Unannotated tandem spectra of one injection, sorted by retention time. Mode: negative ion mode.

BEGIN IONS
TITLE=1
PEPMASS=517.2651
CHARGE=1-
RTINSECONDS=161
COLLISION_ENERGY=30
276.1072 69
260.0968 62
87.0086 70
61.9883 100
59.0138 72
END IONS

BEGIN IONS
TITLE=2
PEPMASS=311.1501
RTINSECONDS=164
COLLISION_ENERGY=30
223.2065 98
97.0877 100
END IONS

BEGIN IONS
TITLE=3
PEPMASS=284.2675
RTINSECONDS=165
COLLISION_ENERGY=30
284.2675 100
252.0416 9
134.9678 9
108.1027 10
102.0456 9
66.9541 8
59.0140 15
END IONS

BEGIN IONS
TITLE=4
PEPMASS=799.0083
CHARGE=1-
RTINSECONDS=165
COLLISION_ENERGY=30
766.0414 45
504.2914 46
247.1963 43
218.9853 100
END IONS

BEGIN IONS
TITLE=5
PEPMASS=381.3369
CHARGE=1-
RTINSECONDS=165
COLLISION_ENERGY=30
381.3411 100
299.2603 30
217.0032 31
214.8722 14
END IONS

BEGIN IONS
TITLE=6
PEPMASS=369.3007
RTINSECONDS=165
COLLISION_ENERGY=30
198.7315 50
158.7476 53
143.4197 50
67.0911 46
59.0140 100
END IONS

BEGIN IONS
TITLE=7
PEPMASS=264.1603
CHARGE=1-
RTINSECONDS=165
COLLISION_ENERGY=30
264.1609 100
234.9610 11
120.4101 12
68.5858 10
64.5544 11
64.5375 10
56.2848 11
52.3872 10
END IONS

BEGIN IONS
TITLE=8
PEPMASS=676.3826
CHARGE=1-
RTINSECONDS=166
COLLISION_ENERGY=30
418.8226 37
225.9629 30
192.1999 35
115.0399 100
112.0417 28
101.9852 35
END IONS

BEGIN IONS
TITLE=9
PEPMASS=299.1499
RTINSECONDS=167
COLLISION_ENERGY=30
299.1487 44
271.2673 19
217.0021 100
172.9894 18
121.9076 16
113.0618 17
59.0137 54
END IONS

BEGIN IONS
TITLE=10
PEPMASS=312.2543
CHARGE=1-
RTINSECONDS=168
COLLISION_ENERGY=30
236.5774 57
207.5822 50
175.4235 47
99.3946 57
73.1176 52
70.0297 91
59.0138 100
56.0928 51
END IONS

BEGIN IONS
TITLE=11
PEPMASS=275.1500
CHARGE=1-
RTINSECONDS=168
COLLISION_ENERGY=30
275.1518 100
143.0725 48
59.0139 60
END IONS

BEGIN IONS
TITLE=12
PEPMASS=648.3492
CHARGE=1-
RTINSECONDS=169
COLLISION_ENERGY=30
246.2245 7
187.5882 8
141.0169 100
94.3160 7
93.4279 7
93.0004 6
END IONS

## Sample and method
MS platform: Thermo Orbitrap ID-X Tribrid
Method: negative mode lipidomics, C18
Run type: pooled QC
Sample: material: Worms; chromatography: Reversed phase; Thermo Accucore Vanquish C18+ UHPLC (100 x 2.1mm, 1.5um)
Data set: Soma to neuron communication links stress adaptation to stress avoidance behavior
